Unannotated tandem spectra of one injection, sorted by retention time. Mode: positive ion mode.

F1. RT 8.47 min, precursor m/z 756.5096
dominant at m/z 756.512.
intermediate at m/z 505.333; 175.133; 754.531; 215.145; 754.030; 273.186; 563.380; 186.121; 447.295.

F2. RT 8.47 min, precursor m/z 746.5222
dominant at m/z 744.849; 175.133; 117.089; 186.125; 115.073; 233.173; 273.189; 99.078; 679.460; 157.120.

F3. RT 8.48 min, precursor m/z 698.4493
dominant at m/z 698.452; 695.970.
intermediate at m/z 696.474; 87.042.
minor at m/z 695.522; 200.119; 229.143; 203.128; 273.213; 217.146.

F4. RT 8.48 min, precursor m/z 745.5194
dominant at m/z 745.519; 742.496; 117.091; 742.993; 186.122; 185.114; 447.294; 175.131; 115.073; 214.138.

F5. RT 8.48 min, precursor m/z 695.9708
dominant at m/z 87.042; 695.974; 693.488.
intermediate at m/z 284.702; 145.084; 337.105; 261.172; 233.175; 675.441; 388.746.

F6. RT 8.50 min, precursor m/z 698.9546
dominant at m/z 698.950.
intermediate at m/z 695.980; 87.043; 696.476; 229.140; 696.970; 696.531; 695.526; 287.189; 365.132.

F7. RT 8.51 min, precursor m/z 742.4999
dominant at m/z 742.496; 740.520.
intermediate at m/z 117.089; 740.017; 99.080; 175.134; 186.124; 115.075; 389.246; 679.466.

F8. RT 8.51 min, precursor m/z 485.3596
dominant at m/z 485.363; 483.375.
intermediate at m/z 482.360; 261.112; 482.409; 482.805; 483.291; 233.078; 111.081; 127.115.

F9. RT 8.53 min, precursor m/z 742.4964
dominant at m/z 742.495.
intermediate at m/z 740.024; 740.522; 679.457; 81.030; 87.042; 621.415; 563.377.
minor at m/z 737.528; 99.079.

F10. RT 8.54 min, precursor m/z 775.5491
dominant at m/z 117.089; 186.123; 175.132; 215.144; 233.173; 244.165; 563.373; 273.191.
intermediate at m/z 621.415; 99.079.

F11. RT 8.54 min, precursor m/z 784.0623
dominant at m/z 784.067.
intermediate at m/z 117.089; 175.132; 233.176; 563.375; 751.598; 782.087; 505.332; 389.261; 273.189.

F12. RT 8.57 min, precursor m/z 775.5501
dominant at m/z 117.090; 175.132; 244.166; 186.123; 215.144; 233.174; 273.188; 563.373.
intermediate at m/z 389.252; 302.209.

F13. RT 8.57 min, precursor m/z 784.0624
dominant at m/z 784.063; 175.132.
intermediate at m/z 117.089; 505.334; 563.379; 389.251; 782.086; 365.139; 302.207; 447.293.

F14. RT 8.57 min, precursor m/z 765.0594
dominant at m/z 175.132; 117.090; 233.173; 204.154; 262.194.
intermediate at m/z 108.085; 176.135; 87.041; 291.216; 157.121.

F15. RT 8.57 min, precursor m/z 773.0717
dominant at m/z 117.090; 175.132; 621.422; 186.124; 244.166; 447.299; 273.187; 233.174; 505.336.
intermediate at m/z 389.250.

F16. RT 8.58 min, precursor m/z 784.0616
dominant at m/z 784.064.
intermediate at m/z 447.290; 117.089; 781.584; 273.186; 175.131; 775.545; 505.337; 186.123; 215.143.

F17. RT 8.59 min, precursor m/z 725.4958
dominant at m/z 87.043; 725.497; 117.090; 175.135.
intermediate at m/z 722.519; 233.169; 723.537; 723.487; 704.484; 291.211.

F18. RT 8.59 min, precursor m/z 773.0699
dominant at m/z 117.090; 186.123; 215.145; 175.131; 244.164; 447.291; 233.175; 273.186; 563.380; 621.424.

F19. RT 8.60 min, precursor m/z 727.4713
dominant at m/z 727.474.
intermediate at m/z 724.993; 87.043; 725.494; 117.090; 108.087; 203.130.
minor at m/z 233.177; 704.465; 337.103.

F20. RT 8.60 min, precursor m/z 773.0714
dominant at m/z 117.090; 175.131; 215.144; 186.124; 389.251; 244.163; 273.185.
intermediate at m/z 447.295; 233.174; 302.206.

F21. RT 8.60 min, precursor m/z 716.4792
dominant at m/z 87.042.
intermediate at m/z 229.140; 203.123; 261.166; 145.088; 184.074; 175.128.
minor at m/z 81.031; 577.521; 215.142.

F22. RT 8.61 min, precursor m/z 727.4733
dominant at m/z 727.471; 724.997.
intermediate at m/z 725.495; 87.042; 117.090; 175.132.
minor at m/z 233.173; 200.119; 229.142; 157.122.

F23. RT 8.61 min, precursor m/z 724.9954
dominant at m/z 724.994; 87.043; 117.090; 175.131; 722.510.
intermediate at m/z 233.174; 200.120; 704.963; 203.127; 101.095.

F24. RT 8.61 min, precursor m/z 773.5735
dominant at m/z 117.091; 447.290; 186.124; 244.165; 175.133; 215.145; 233.174; 505.335; 273.186.
intermediate at m/z 302.210.

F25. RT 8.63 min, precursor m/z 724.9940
dominant at m/z 724.991; 87.042; 117.091.
intermediate at m/z 175.133; 115.073; 233.174; 704.458; 108.084; 166.127; 722.525.

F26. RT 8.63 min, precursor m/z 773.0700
dominant at m/z 117.090; 175.131; 273.188; 244.165; 186.123; 505.335; 215.144; 233.174; 157.121; 447.289.

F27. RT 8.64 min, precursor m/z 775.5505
dominant at m/z 117.090; 215.144; 244.165; 186.123; 175.132; 302.208; 273.186; 99.079; 563.381; 389.254.

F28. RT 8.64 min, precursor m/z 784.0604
dominant at m/z 784.066; 365.138.
intermediate at m/z 563.378; 737.498; 505.332; 781.585; 175.132; 389.248; 117.089; 331.212.

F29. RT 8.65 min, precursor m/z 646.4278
dominant at m/z 337.105; 646.430.
intermediate at m/z 644.446; 157.121; 643.966; 99.079; 643.487.
minor at m/z 262.252; 279.093; 327.132.

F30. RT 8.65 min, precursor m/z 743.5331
dominant at m/z 87.043; 741.483; 505.335; 305.875; 175.134; 679.456; 438.285; 741.529; 380.245; 99.077.

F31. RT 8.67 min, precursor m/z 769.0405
dominant at m/z 115.073; 769.033; 117.090; 87.042; 233.175; 748.521; 175.134; 101.095; 81.031; 765.486.

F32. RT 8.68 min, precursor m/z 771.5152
dominant at m/z 771.517; 769.040.
intermediate at m/z 769.537; 117.091; 87.042; 99.079; 244.164; 186.124; 101.094.
minor at m/z 115.073.

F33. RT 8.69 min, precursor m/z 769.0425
dominant at m/z 769.034; 87.042; 748.512; 737.504; 117.090; 749.517.
intermediate at m/z 158.129; 621.417; 503.326; 766.483.

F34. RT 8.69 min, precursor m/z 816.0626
dominant at m/z 816.067.
intermediate at m/z 813.092; 813.582; 117.092; 814.095; 337.106.
minor at m/z 157.123; 175.132; 380.247; 389.253.

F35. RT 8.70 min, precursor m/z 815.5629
dominant at m/z 815.562.
intermediate at m/z 813.585; 813.083; 117.089.
minor at m/z 215.147; 175.129; 737.499; 244.166; 273.187; 621.414.

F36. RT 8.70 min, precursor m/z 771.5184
dominant at m/z 771.519.
intermediate at m/z 769.542; 769.039; 87.041.
minor at m/z 748.513; 768.516; 229.142; 505.338; 117.094; 233.173.

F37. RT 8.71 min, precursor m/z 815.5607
dominant at m/z 815.562.
intermediate at m/z 813.083; 813.584.
minor at m/z 117.091; 175.132; 302.205; 215.144; 244.160; 186.126; 505.334.

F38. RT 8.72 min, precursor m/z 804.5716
dominant at m/z 117.089; 175.134; 186.122.
intermediate at m/z 233.174; 244.167; 215.144; 621.418; 389.252; 302.201; 563.373.

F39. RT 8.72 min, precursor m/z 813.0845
dominant at m/z 813.085.
intermediate at m/z 447.293; 117.090; 233.173; 563.376; 186.123; 175.132; 621.418; 505.337; 811.104.

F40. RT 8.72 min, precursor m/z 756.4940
dominant at m/z 337.105; 756.495.
intermediate at m/z 754.018; 338.106; 754.519; 87.043; 184.073.
minor at m/z 233.176; 117.089; 203.127.

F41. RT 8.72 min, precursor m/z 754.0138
dominant at m/z 337.103.
intermediate at m/z 87.042; 754.018; 184.071; 338.107; 200.123; 751.538.
minor at m/z 733.990; 117.088; 752.067.

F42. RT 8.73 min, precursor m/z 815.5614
dominant at m/z 815.562.
intermediate at m/z 813.584; 813.085.
minor at m/z 117.089; 505.334; 563.375; 795.543; 737.499; 389.256; 175.132.

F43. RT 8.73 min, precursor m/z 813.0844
dominant at m/z 813.084.
intermediate at m/z 175.132; 99.079; 621.412; 679.466; 117.090; 244.164; 389.249; 563.374; 233.172.

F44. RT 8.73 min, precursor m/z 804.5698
dominant at m/z 117.090; 273.187; 175.133; 215.145; 233.174.
intermediate at m/z 186.122; 99.078; 505.338; 447.292; 115.073.

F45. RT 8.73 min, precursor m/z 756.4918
dominant at m/z 337.104; 756.494.
intermediate at m/z 754.015; 754.517; 87.042; 338.110; 184.072.
minor at m/z 733.989; 733.482; 365.137.

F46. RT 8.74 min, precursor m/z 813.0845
dominant at m/z 813.083.
intermediate at m/z 117.091; 175.133; 447.293; 563.378; 810.604; 621.419; 233.174; 505.332; 811.090.

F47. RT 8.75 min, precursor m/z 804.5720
dominant at m/z 117.089; 175.132; 244.165; 215.146; 186.124; 233.174; 447.294.
intermediate at m/z 563.377; 389.253; 273.185.

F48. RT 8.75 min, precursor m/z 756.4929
dominant at m/z 756.493; 337.104.
intermediate at m/z 754.518; 754.015; 87.043; 338.108; 184.072.
minor at m/z 733.474; 365.139; 359.200.

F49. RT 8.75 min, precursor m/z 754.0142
dominant at m/z 337.105; 754.014; 87.043.
intermediate at m/z 338.108; 751.529; 184.073.
minor at m/z 733.500; 229.143; 203.124; 734.487.

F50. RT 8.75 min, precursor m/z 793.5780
dominant at m/z 117.090; 175.132; 233.175; 108.084; 262.194.
intermediate at m/z 99.079; 291.215; 204.156; 137.104; 157.120.

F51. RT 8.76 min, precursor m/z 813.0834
dominant at m/z 813.086.
intermediate at m/z 117.090; 621.417; 563.375; 679.464; 389.257; 175.132; 805.067; 505.335; 737.504.

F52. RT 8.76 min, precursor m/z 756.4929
dominant at m/z 756.493; 337.105; 754.516.
intermediate at m/z 754.018; 87.043; 338.107; 184.073.
minor at m/z 733.493; 734.495; 258.165.

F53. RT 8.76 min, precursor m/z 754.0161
dominant at m/z 337.103; 754.014; 87.042.
intermediate at m/z 338.104; 752.037; 751.545; 184.072; 203.126.
minor at m/z 258.163; 733.488.

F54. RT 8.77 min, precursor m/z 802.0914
dominant at m/z 117.090; 244.165; 175.133; 447.295; 215.146; 273.188; 186.123; 505.334; 233.175; 302.206.

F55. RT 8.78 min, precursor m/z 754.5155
dominant at m/z 337.104; 87.042; 754.521.
intermediate at m/z 184.070; 338.109; 117.092; 751.533; 733.486.
minor at m/z 752.508; 733.990.

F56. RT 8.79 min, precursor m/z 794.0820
dominant at m/z 233.174; 117.090; 175.132; 262.196; 108.085; 204.153; 291.217.
intermediate at m/z 115.074; 157.120; 101.095.

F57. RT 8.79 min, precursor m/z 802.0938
dominant at m/z 117.090; 215.145; 175.131; 273.186; 244.166; 233.173; 302.208; 563.378; 186.123; 447.290.

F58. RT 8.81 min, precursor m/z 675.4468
dominant at m/z 365.136; 675.451; 337.102; 357.281.
intermediate at m/z 672.966; 299.259; 673.471; 366.143; 358.283; 206.138.

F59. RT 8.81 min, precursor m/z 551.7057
dominant at m/z 551.705.
intermediate at m/z 282.275; 447.286.
minor at m/z 186.128; 337.108; 298.353; 157.101; 310.194; 549.410; 548.538.

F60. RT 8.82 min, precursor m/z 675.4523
dominant at m/z 365.135; 675.444; 337.105.
intermediate at m/z 673.473; 366.139; 672.967; 357.276; 87.044.
minor at m/z 206.136; 391.203.

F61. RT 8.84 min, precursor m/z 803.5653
dominant at m/z 800.535; 801.039; 801.543; 273.186; 117.090; 175.131.
intermediate at m/z 302.205; 244.165; 186.123; 389.253.

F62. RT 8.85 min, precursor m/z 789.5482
dominant at m/z 786.019; 786.530; 785.522; 787.038; 117.089; 87.042.
intermediate at m/z 787.544; 175.131; 115.076; 203.130.

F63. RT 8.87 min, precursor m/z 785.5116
dominant at m/z 785.515.
intermediate at m/z 783.036; 87.042; 783.538; 200.121.
minor at m/z 184.073; 117.091; 203.130; 229.144; 175.131.

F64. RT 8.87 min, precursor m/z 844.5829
dominant at m/z 844.582.
intermediate at m/z 842.605; 842.111; 365.136; 841.571.
minor at m/z 807.993; 175.131; 840.893; 87.043; 389.242.

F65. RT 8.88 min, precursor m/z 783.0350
dominant at m/z 783.040; 87.042.
intermediate at m/z 780.564; 763.012; 762.510; 781.074; 203.123; 779.514; 365.133; 115.075.

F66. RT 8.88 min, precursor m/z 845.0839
dominant at m/z 845.086.
intermediate at m/z 842.102; 842.608; 843.109; 117.090.
minor at m/z 175.131; 365.131; 233.174; 337.107; 621.421.

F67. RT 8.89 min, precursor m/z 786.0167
dominant at m/z 786.017; 783.037; 783.541.
intermediate at m/z 784.041; 87.043.
minor at m/z 229.143; 763.023; 762.515; 200.121; 81.029.

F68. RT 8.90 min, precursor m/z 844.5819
dominant at m/z 844.584.
intermediate at m/z 842.608; 842.104.
minor at m/z 175.130; 117.089; 563.375; 621.417; 737.511; 273.184; 795.551.

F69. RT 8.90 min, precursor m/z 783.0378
dominant at m/z 783.041; 87.043.
intermediate at m/z 781.056; 780.562; 762.512; 779.520; 763.515; 763.017; 203.121; 145.082.

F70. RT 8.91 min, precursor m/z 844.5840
dominant at m/z 844.582.
intermediate at m/z 842.606; 842.104.
minor at m/z 117.090; 795.549; 233.175; 447.291; 563.374; 175.129; 679.458.

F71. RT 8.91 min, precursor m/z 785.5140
dominant at m/z 785.515; 783.038.
intermediate at m/z 783.541; 87.042.
minor at m/z 762.519; 200.124; 763.005; 445.229; 733.491; 783.181.

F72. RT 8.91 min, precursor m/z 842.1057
dominant at m/z 842.105.
intermediate at m/z 175.132; 117.089; 795.542; 679.464; 447.299; 505.331; 839.574; 302.206; 737.493.

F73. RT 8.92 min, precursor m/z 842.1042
dominant at m/z 842.106.
intermediate at m/z 117.090; 175.132; 233.172; 447.293; 505.334; 621.424; 840.124; 679.466; 839.631.

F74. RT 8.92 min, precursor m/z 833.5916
dominant at m/z 117.091; 273.185; 244.166; 175.132; 186.123; 215.146; 505.336; 302.208.
intermediate at m/z 99.079; 233.171.

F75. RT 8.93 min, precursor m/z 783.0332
dominant at m/z 783.034; 87.043.
intermediate at m/z 780.553; 763.014; 762.510; 117.089; 184.075; 779.549; 203.126; 337.096.

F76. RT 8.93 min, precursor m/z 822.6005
dominant at m/z 175.132; 117.089; 233.174.
intermediate at m/z 291.220; 115.074; 166.128; 820.586; 157.121; 262.199; 99.078.

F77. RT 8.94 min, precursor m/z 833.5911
dominant at m/z 117.090; 273.187; 244.167; 175.132; 215.145; 233.174; 302.209; 186.123.
intermediate at m/z 563.377; 505.336.

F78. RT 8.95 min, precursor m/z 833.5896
dominant at m/z 117.090; 175.131; 215.144; 244.166; 273.187; 186.123; 233.175; 302.207; 331.227; 99.079.

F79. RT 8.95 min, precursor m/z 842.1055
dominant at m/z 842.105.
intermediate at m/z 505.337; 563.378; 117.091; 679.457; 621.418; 175.131; 447.293; 737.499; 244.167.

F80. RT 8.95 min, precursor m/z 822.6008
dominant at m/z 175.131; 233.174; 117.090; 291.217; 99.079; 87.042; 115.074.
intermediate at m/z 262.196; 204.153; 157.121.

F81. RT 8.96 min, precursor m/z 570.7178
dominant at m/z 570.719.
intermediate at m/z 311.315.
minor at m/z 505.333; 186.124; 568.572; 247.833; 282.281; 283.286; 248.164; 302.206.

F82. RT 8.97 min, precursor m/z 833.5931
dominant at m/z 117.090; 175.132; 244.166; 273.186; 215.144; 233.173; 302.208; 186.123; 101.095; 99.079.

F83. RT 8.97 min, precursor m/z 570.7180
dominant at m/z 570.720.
minor at m/z 312.314; 447.292; 247.830; 273.186; 505.333; 282.278; 284.287; 311.313; 567.573.

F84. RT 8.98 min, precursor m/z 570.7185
dominant at m/z 570.720.
intermediate at m/z 567.574; 311.317; 273.189.
minor at m/z 310.307; 312.315; 283.283; 215.144; 284.287; 568.577.

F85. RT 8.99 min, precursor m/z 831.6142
dominant at m/z 117.090; 829.561; 244.165; 447.296; 302.207; 175.131; 215.144; 186.123; 679.465; 101.095.

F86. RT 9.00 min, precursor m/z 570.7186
dominant at m/z 570.722.
intermediate at m/z 567.577; 311.313; 283.280.
minor at m/z 117.088; 233.181; 282.280; 568.570; 505.335; 186.123.

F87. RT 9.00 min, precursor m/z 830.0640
dominant at m/z 830.062; 117.090; 273.188; 244.166; 99.078; 175.133; 233.175; 737.500; 679.458; 621.417.

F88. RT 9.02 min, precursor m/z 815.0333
dominant at m/z 815.042; 812.563; 812.058.
intermediate at m/z 87.042; 813.063; 117.090; 791.536.
minor at m/z 233.179; 487.323; 175.131.

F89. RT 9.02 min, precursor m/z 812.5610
dominant at m/z 812.555; 87.042; 117.090.
intermediate at m/z 792.545; 809.585; 791.540; 337.101; 810.100; 417.246; 792.038.

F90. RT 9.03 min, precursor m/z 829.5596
dominant at m/z 829.558.
intermediate at m/z 175.131; 117.090; 827.076; 447.291; 115.075; 827.580; 621.422; 389.253; 99.079.

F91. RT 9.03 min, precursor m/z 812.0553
dominant at m/z 812.056; 87.043.
intermediate at m/z 792.025; 117.089; 233.176; 809.582; 203.126; 792.534; 791.533; 157.124.

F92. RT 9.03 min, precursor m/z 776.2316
dominant at m/z 299.062; 355.069; 371.101; 445.118; 285.009; 225.052; 359.029; 372.103; 223.065.
intermediate at m/z 373.095.

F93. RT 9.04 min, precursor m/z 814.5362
dominant at m/z 814.536; 812.558.
intermediate at m/z 812.063; 87.043.
minor at m/z 791.529; 117.090; 229.142; 81.031; 792.026; 203.126.

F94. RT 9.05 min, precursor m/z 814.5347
dominant at m/z 814.536; 812.563; 812.057.
intermediate at m/z 87.042.
minor at m/z 200.119; 791.527; 117.090; 792.032; 203.127; 258.164.

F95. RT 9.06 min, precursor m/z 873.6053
dominant at m/z 873.603.
intermediate at m/z 871.630; 871.126; 871.571; 593.277.
minor at m/z 592.260; 233.173; 175.131; 587.550; 81.029.

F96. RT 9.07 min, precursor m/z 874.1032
dominant at m/z 874.104.
intermediate at m/z 872.583; 871.626; 871.127; 871.586; 872.134; 593.275.
minor at m/z 533.249; 870.601; 594.287.

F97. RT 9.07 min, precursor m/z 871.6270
dominant at m/z 871.632; 117.089; 593.276.
intermediate at m/z 115.074; 868.662; 592.275; 175.134; 621.411; 870.112; 233.181.

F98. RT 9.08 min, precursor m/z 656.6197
dominant at m/z 656.622; 638.608; 282.277; 653.441; 339.108; 300.285; 337.104; 639.611; 654.115; 87.042.

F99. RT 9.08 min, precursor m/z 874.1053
dominant at m/z 874.106.
intermediate at m/z 871.128; 871.625; 872.589; 872.130.
minor at m/z 117.089; 593.281; 175.130; 273.184; 186.123.

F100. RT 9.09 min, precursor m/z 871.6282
dominant at m/z 871.625; 117.090.
intermediate at m/z 533.255; 175.131; 593.269; 795.559; 868.646; 447.305; 592.277; 563.376.

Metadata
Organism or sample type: Homo sapiens
Mass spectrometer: maXis
Material: feces
Study: Danone fermentation study
Accession: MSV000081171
